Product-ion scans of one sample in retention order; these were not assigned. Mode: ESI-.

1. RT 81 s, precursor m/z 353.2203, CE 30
very strong, over 50%: 135.045,191.056. strong, 20 to 50%: 179.035. medium, 5 to 20%: 134.037. weak, up to 5%: 161.024,173.045.

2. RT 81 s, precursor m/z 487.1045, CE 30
very strong, over 50%: 289.073. medium, 5 to 20%: 191.056.

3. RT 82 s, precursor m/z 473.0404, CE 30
very strong, over 50%: 179.032,191.058,375.068.

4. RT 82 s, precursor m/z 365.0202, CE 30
very strong, over 50%: 210.992.

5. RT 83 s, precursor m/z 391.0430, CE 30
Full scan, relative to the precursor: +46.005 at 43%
very strong, over 50%: 135.046,216.991.

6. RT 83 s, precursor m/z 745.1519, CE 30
very strong, over 50%: 375.071,391.044.

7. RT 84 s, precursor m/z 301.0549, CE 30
very strong, over 50%: 149.997,168.007. medium, 5 to 20%: 291.914.

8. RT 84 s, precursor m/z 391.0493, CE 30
very strong, over 50%: 216.991. strong, 20 to 50%: 135.045.

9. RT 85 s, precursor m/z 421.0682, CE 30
very strong, over 50%: 201.017,375.070. strong, 20 to 50%: 179.035. medium, 5 to 20%: 173.045.

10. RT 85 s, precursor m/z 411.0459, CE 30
very strong, over 50%: 157.027,179.036,201.018,375.070.

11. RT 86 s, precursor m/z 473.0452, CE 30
very strong, over 50%: 135.047,179.035,191.056.

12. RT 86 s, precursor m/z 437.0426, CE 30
very strong, over 50%: 176.901,179.035,189.041,216.989. strong, 20 to 50%: 135.048.

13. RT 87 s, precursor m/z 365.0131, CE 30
very strong, over 50%: 108.021,109.028,153.019,210.992. strong, 20 to 50%: 119.048,120.996.

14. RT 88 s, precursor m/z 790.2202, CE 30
very strong, over 50%: 628.163,790.217. strong, 20 to 50%: 146.542.

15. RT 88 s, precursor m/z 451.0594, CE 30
very strong, over 50%: 289.073. strong, 20 to 50%: 179.035,191.056,203.071,205.051,245.081. medium, 5 to 20%: 109.029,125.024,135.045,137.024,149.023,165.018,187.040,188.048.

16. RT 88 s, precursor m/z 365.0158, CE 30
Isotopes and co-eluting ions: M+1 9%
very strong, over 50%: 109.029,153.020,210.992.

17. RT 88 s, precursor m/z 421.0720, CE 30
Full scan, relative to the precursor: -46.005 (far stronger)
very strong, over 50%: 179.036,201.017,375.069. medium, 5 to 20%: 173.046.

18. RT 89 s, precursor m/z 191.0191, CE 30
very strong, over 50%: 111.008.

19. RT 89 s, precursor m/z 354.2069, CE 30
very strong, over 50%: 135.045,136.048,191.056,192.059. strong, 20 to 50%: 179.034,180.038. medium, 5 to 20%: 111.045,127.039,134.038. weak, up to 5%: 156.039.

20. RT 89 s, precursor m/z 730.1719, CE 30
very strong, over 50%: 375.069,376.075.

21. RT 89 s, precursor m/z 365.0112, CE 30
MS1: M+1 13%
very strong, over 50%: 120.995,153.019,210.994. strong, 20 to 50%: 109.029.

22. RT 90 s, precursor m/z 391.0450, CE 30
very strong, over 50%: 134.036,135.044,173.000,216.989. strong, 20 to 50%: 290.008.

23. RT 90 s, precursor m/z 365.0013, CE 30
very strong, over 50%: 120.996,153.019. strong, 20 to 50%: 109.028,119.050,210.992.

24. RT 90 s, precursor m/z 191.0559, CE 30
very strong, over 50%: 148.023.

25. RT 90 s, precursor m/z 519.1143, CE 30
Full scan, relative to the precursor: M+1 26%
very strong, over 50%: 289.072. strong, 20 to 50%: 245.084. medium, 5 to 20%: 332.489.

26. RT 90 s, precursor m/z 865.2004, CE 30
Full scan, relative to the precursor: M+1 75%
very strong, over 50%: 161.026,287.058.

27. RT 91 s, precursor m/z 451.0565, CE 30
very strong, over 50%: 245.082,289.071. strong, 20 to 50%: 203.071. medium, 5 to 20%: 109.029,125.024,137.024,151.037,161.060,165.019,179.034,187.040,191.056,205.051,227.072.

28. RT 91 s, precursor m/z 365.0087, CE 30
very strong, over 50%: 119.050,120.996,153.018. strong, 20 to 50%: 108.022,109.030.

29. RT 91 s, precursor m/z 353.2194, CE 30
very strong, over 50%: 135.045,191.056. strong, 20 to 50%: 179.035. medium, 5 to 20%: 134.037. weak, up to 5%: 191.141.

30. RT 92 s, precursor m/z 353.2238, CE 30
very strong, over 50%: 135.045,191.056. strong, 20 to 50%: 179.035. medium, 5 to 20%: 134.037. weak, up to 5%: 127.040.

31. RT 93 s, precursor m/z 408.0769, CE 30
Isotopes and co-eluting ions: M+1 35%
very strong, over 50%: 125.025.

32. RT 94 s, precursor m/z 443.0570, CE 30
very strong, over 50%: 179.033,201.018,375.068.

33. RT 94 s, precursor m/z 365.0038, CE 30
very strong, over 50%: 109.030,120.997,153.019,210.992. strong, 20 to 50%: 108.022,119.050.

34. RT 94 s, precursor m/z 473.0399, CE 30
very strong, over 50%: 179.035,191.058.

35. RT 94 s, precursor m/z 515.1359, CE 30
very strong, over 50%: 191.056. medium, 5 to 20%: 482.363.

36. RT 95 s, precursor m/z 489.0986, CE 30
very strong, over 50%: 289.071. strong, 20 to 50%: 375.069. medium, 5 to 20%: 151.041.

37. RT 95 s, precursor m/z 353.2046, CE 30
very strong, over 50%: 135.045,191.056. strong, 20 to 50%: 179.035. medium, 5 to 20%: 134.037. weak, up to 5%: 173.046.

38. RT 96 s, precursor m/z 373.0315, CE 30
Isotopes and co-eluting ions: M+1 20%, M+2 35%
very strong, over 50%: 149.059. strong, 20 to 50%: 161.022,177.018. medium, 5 to 20%: 204.033.

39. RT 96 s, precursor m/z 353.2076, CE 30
very strong, over 50%: 135.045,191.056. strong, 20 to 50%: 179.035. medium, 5 to 20%: 134.037. weak, up to 5%: 173.045,191.143.

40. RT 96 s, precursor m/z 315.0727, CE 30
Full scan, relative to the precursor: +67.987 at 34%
very strong, over 50%: 153.018.

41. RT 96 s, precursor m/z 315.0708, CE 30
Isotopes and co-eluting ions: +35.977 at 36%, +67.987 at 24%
very strong, over 50%: 153.020.

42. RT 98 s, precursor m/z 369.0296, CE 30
very strong, over 50%: 135.046,179.036.

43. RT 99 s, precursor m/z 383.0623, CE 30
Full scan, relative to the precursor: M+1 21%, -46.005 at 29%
very strong, over 50%: 153.021,161.027.

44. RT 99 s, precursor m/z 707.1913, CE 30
very strong, over 50%: 191.055,707.187.

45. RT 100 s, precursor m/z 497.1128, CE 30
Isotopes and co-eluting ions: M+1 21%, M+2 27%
very strong, over 50%: 289.072. strong, 20 to 50%: 245.083. medium, 5 to 20%: 137.024,179.036,183.082,239.059,341.090.

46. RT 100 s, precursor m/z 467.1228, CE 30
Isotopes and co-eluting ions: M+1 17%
very strong, over 50%: 125.024. strong, 20 to 50%: 195.030.

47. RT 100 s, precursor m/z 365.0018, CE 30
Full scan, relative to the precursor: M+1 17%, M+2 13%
very strong, over 50%: 119.050,120.996. strong, 20 to 50%: 153.019,210.991.

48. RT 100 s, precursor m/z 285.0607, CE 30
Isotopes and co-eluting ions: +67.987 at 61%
very strong, over 50%: 108.022. strong, 20 to 50%: 152.011.

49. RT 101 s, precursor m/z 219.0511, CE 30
very strong, over 50%: 111.007.

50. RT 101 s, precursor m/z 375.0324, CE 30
very strong, over 50%: 201.017.

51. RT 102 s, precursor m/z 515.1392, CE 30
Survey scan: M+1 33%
very strong, over 50%: 191.055.

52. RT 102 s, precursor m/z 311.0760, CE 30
very strong, over 50%: 137.027,173.045.

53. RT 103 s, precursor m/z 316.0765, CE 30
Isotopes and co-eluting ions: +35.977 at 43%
very strong, over 50%: 153.018.

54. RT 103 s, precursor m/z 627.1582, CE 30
very strong, over 50%: 173.045. medium, 5 to 20%: 172.501,248.786.

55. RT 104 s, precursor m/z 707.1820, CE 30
very strong, over 50%: 707.187. strong, 20 to 50%: 353.088.

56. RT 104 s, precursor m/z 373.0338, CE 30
very strong, over 50%: 149.058.

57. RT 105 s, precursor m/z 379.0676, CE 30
very strong, over 50%: 173.046. strong, 20 to 50%: 137.024.

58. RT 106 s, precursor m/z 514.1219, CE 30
very strong, over 50%: 244.838.

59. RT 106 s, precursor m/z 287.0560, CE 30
very strong, over 50%: 125.025.

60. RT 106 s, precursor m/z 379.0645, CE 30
very strong, over 50%: 173.045.

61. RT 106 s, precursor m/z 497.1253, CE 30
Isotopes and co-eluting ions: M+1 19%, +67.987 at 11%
very strong, over 50%: 289.072. strong, 20 to 50%: 245.081. medium, 5 to 20%: 109.028,137.024,179.036,203.072,205.052,209.046,239.056,341.088,451.123. weak, up to 5%: 125.025.

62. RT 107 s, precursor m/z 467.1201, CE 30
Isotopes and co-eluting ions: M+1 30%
very strong, over 50%: 125.024.

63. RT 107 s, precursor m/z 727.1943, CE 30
very strong, over 50%: 175.025.

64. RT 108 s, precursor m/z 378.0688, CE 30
very strong, over 50%: 153.020. strong, 20 to 50%: 162.029,221.043,229.138.

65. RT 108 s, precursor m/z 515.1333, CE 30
very strong, over 50%: 191.056.

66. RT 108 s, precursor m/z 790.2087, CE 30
very strong, over 50%: 286.046,518.126,628.162,790.211. strong, 20 to 50%: 206.980,628.148,716.689.

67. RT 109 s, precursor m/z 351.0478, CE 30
very strong, over 50%: 153.019. medium, 5 to 20%: 151.004.

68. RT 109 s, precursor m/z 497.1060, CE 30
very strong, over 50%: 289.073. strong, 20 to 50%: 245.083. medium, 5 to 20%: 137.025,151.039,179.035,205.051,239.057,299.078,341.087,451.127. weak, up to 5%: 187.043.

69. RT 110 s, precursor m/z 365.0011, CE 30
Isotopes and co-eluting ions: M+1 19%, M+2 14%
very strong, over 50%: 119.049,120.996. strong, 20 to 50%: 163.038. medium, 5 to 20%: 247.706.

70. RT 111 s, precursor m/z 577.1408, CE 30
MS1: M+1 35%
very strong, over 50%: 289.074,407.078. strong, 20 to 50%: 498.509.

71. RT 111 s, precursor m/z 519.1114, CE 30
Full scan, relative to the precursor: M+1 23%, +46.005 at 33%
very strong, over 50%: 289.071.

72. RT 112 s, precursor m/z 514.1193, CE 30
very strong, over 50%: 181.274.

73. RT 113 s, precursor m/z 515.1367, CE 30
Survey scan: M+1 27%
very strong, over 50%: 191.056.

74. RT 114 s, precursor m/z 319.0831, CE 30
very strong, over 50%: 125.025.

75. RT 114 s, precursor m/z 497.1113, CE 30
very strong, over 50%: 289.072. strong, 20 to 50%: 245.082,451.128. medium, 5 to 20%: 137.025,179.034,239.055,341.089. weak, up to 5%: 289.307.

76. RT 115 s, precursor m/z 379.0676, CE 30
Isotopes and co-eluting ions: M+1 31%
very strong, over 50%: 173.045. medium, 5 to 20%: 102.227.

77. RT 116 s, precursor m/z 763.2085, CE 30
very strong, over 50%: 173.047,311.077. strong, 20 to 50%: 137.022.

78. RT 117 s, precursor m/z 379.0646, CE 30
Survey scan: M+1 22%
very strong, over 50%: 137.024,173.045.

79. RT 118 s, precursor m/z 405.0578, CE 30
very strong, over 50%: 175.024.

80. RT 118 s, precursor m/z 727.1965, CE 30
very strong, over 50%: 199.023,217.037.

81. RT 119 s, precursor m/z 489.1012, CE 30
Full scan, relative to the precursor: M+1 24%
very strong, over 50%: 289.074. strong, 20 to 50%: 245.081. medium, 5 to 20%: 291.077,451.123.

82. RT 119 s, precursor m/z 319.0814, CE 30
very strong, over 50%: 125.024,153.020.

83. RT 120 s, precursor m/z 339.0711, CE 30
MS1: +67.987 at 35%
very strong, over 50%: 177.019.

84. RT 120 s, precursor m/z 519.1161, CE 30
very strong, over 50%: 229.158,289.073.

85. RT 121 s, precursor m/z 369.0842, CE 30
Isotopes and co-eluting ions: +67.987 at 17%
very strong, over 50%: 207.050.

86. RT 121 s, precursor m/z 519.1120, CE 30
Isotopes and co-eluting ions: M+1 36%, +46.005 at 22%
very strong, over 50%: 289.070.

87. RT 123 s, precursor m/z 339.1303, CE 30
very strong, over 50%: 177.019. medium, 5 to 20%: 133.030.

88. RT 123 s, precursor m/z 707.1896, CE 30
very strong, over 50%: 191.055,707.186.

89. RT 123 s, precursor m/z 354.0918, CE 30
very strong, over 50%: 191.057.

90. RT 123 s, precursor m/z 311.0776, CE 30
very strong, over 50%: 137.022.

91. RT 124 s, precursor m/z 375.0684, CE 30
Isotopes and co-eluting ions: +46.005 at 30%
very strong, over 50%: 177.019.

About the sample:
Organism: Ipomoea batatas
Acquired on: Shimadzu LCMS-9030
Method: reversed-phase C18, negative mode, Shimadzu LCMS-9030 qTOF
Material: leaves
Strain: Bellevue
Extract: 80% methanol
Run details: chromatography: Reversed phase; Shim pack Velox C18 (100 x 2.1 mm, 2.7 um); number: 1
Study: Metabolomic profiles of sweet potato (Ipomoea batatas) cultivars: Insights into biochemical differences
